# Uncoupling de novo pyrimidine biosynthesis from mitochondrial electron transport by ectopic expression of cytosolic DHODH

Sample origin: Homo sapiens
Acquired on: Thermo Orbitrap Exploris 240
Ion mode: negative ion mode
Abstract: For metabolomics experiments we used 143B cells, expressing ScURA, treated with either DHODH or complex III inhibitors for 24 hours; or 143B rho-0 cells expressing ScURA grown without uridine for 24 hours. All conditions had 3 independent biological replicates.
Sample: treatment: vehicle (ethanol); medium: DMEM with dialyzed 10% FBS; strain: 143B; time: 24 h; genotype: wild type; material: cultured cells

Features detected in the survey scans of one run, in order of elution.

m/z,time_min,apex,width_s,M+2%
718.761,15.19,3.2e5,7,-
689.739,15.19,2.9e5,16,-
587.797,15.19,2.8e5,16,-
552.810,15.19,2.0e5,5,-
668.762,15.19,1.6e5,9,-
367.881,15.21,1.2e6,21,-
440.860,15.21,1.2e6,27,-
347.885,15.21,9.6e5,24,-
612.796,15.21,7.7e5,18,-
620.783,15.21,6.1e5,9,-
840.699,15.21,5.1e5,12,-
673.765,15.21,5.1e5,12,-
693.762,15.21,4.8e5,8,-
559.814,15.21,3.3e5,14,-
613.779,15.21,2.9e5,29,-
453.849,15.21,1.9e5,6,-
253.217,15.21,1.9e5,13,-
185.118,15.21,1.6e5,12,-
352.867,15.21,1.6e5,8,-
393.863,15.22,5.4e5,25,-
479.831,15.22,3.4e5,27,-
787.716,15.22,3.2e5,9,-
646.765,15.22,3.0e5,20,-
662.774,15.22,1.9e5,7,-
257.240,15.22,1.6e5,42,-
654.788,15.22,1.4e5,8,-
715.756,15.22,1.4e5,9,-
100.040,15.22,1.1e5,10,-
116.928,15.24,1.8e5,15,-
832.711,15.24,1.5e5,8,-
165.041,15.24,1.2e5,19,-
480.852,15.24,1.1e5,6,-
546.824,15.25,4.7e5,17,-
805.712,15.25,1.9e5,19,-
115.040,15.25,1.7e5,26,-
754.731,15.25,1.7e5,17,-
117.019,15.25,1.3e5,7,-
340.858,15.25,1.3e5,8,-
85.030,15.25,1.2e5,31,-
295.907,15.25,9.2e4,7,-
61.000,15.27,6.4e5,4,-
726.748,15.27,4.3e5,13,-
824.725,15.27,3.8e5,20,-
640.779,15.27,3.7e5,14,-
521.822,15.27,2.7e5,11,-
719.743,15.27,2.5e5,12,-
461.836,15.27,2.0e5,25,-
526.828,15.27,1.6e5,6,-
401.369,15.27,1.4e5,8,-
506.832,15.28,7.2e5,24,-
632.793,15.28,3.1e5,13,-
752.729,15.28,2.2e5,22,-
799.725,15.28,2.1e5,7,-
670.761,15.28,2.0e5,14,-
376.867,15.28,8.4e4,9,-
184.968,15.30,2.0e6,11,-
487.818,15.30,4.9e5,16,-
536.813,15.30,2.8e5,36,-
725.728,15.30,2.0e5,9,-
61.011,15.30,1.4e5,15,-
356.374,15.30,1.2e5,9,-
858.693,15.30,1.1e5,9,-
230.936,15.30,1.1e5,8,-
593.783,15.33,4.9e5,5,-
454.832,15.33,4.6e5,11,-
664.759,15.33,1.7e5,22,-
409.356,15.33,1.5e5,13,-
499.827,15.35,2.5e5,12,-
727.730,15.35,2.4e5,6,-
638.778,15.35,2.2e5,17,-
780.713,15.35,2.0e5,14,-
87.009,15.35,1.4e5,7,-
74.025,15.35,1.4e5,16,-
696.742,15.35,1.3e5,10,-
61.000,15.36,4.0e5,7,-
426.849,15.36,3.8e5,28,-
507.814,15.36,2.3e5,31,-
552.810,15.36,2.3e5,18,-
542.802,15.36,1.2e5,9,-
434.836,15.38,4.8e5,27,-
470.841,15.38,4.3e5,34,-
381.854,15.38,4.2e5,16,-
666.761,15.38,3.1e5,13,-
529.809,15.38,1.9e5,15,-
643.760,15.38,1.2e5,7,-
287.900,15.38,1.1e5,6,-
585.796,15.39,3.0e5,19,-
674.748,15.39,2.0e5,5,-
605.792,15.39,2.0e5,10,-
302.890,15.39,1.3e5,8,-
60.987,15.41,7.1e5,6,-
654.752,15.41,3.4e5,14,-
87.045,15.41,1.8e5,52,-
175.960,15.41,1.3e5,9,-
537.796,15.41,1.1e5,7,-
116.929,15.43,7.9e5,5,-
683.267,15.43,1.7e5,8,-
621.766,15.44,2.6e5,17,-
595.784,15.44,2.4e5,17,-
662.738,15.44,2.0e5,12,-
401.870,15.44,1.2e5,11,-
156.946,15.46,8.5e5,11,-
373.867,15.46,4.5e5,23,-
340.881,15.46,3.4e5,11,-
129.056,15.46,1.6e5,22,-
767.718,15.46,1.4e5,8,-
255.237,15.46,1.4e5,14,-
503.792,15.47,2.3e5,19,-
635.774,15.47,1.5e5,8,-
560.797,15.49,2.5e5,30,-
568.784,15.49,2.5e5,17,-
533.796,15.49,1.9e5,24,-
284.898,15.49,1.3e5,9,-
156.946,15.50,8.7e5,6,-
601.770,15.50,4.3e5,8,-
480.814,15.50,3.4e5,23,-
576.770,15.50,2.1e5,7,-
419.845,15.50,2.0e5,16,-
609.756,15.50,1.8e5,7,-
115.076,15.50,1.3e5,11,-
495.805,15.52,3.1e5,25,-
462.819,15.52,2.6e5,26,-
427.831,15.52,1.8e5,20,-
253.217,15.52,1.8e5,23,-
87.009,15.52,1.4e5,9,-
442.823,15.54,4.1e5,11,-
409.837,15.54,3.3e5,27,-
407.835,15.54,2.5e5,26,-
715.720,15.54,1.5e5,8,-
348.868,15.55,1.8e5,8,-
281.161,15.55,1.2e5,9,-
452.831,15.57,2.5e5,21,-
320.885,15.57,2.3e5,8,-
96.009,15.57,9.5e4,7,-
566.782,15.58,1.8e5,8,-
586.778,15.58,1.7e5,9,-
220.887,15.58,1.5e5,23,-
401.850,15.60,5.7e5,25,-
658.751,15.60,3.2e5,7,-
674.725,15.60,1.0e5,8,-
297.243,15.60,1.0e5,8,-
486.815,15.61,3.0e5,39,-
488.801,15.61,2.1e5,21,-
617.744,15.61,1.3e5,8,-
196.939,15.63,1.9e6,7,-
558.795,15.63,2.4e5,44,-
389.841,15.63,1.9e5,17,-
462.796,15.63,1.8e5,30,-
505.813,15.63,1.7e5,8,-
540.800,15.63,1.3e5,9,-
574.769,15.65,3.5e5,21,-
399.848,15.65,1.7e5,12,-
539.782,15.65,1.5e5,13,-
284.898,15.65,1.1e5,4,-
470.806,15.66,2.0e5,9,-
502.789,15.66,1.4e5,18,-
82.030,15.66,1.3e5,7,-
446.823,15.68,3.7e5,18,-
346.866,15.68,2.2e5,19,-
131.071,15.68,1.4e5,9,-
281.249,15.68,1.2e5,4,-
274.887,15.71,4.2e5,36,-
468.805,15.71,2.2e5,27,-
541.783,15.71,1.8e5,26,-
486.799,15.71,1.5e5,11,-
432.840,15.71,1.3e5,6,-
590.743,15.71,1.2e5,15,-
86.025,15.71,1.2e5,6,-
552.787,15.72,3.6e5,17,-
396.844,15.72,2.2e5,8,-
521.787,15.72,2.2e5,30,-
374.849,15.72,1.7e5,18,-
60.991,15.74,1.0e6,11,-
435.818,15.74,1.2e5,10,-
156.946,15.76,9.1e5,12,-
61.000,15.76,5.8e5,12,-
162.960,15.77,7.9e5,12,-
60.986,15.77,3.6e5,14,-
478.840,15.77,2.1e5,29,-
450.810,15.77,1.7e5,7,-
237.134,15.77,1.5e5,18,-
320.886,15.77,1.1e5,7,-
342.895,15.79,2.9e5,17,-
61.000,15.80,5.5e5,6,-
568.761,15.80,1.9e5,14,-
314.880,15.80,9.9e4,8,-
116.929,15.82,1.2e6,6,-
194.906,15.82,6.2e5,4,-
184.968,15.82,4.1e5,8,-
494.787,15.82,1.9e5,10,-
460.818,15.82,1.7e5,10,-
500.823,15.82,1.4e5,8,-
404.869,15.82,1.2e5,15,-
60.996,15.83,7.0e5,6,-
61.000,15.83,5.7e5,5,-
415.822,15.83,2.1e5,9,-
138.941,15.83,1.7e5,8,-
364.877,15.85,5.6e5,33,-
430.848,15.85,3.6e5,43,-
298.906,15.85,2.8e5,34,-
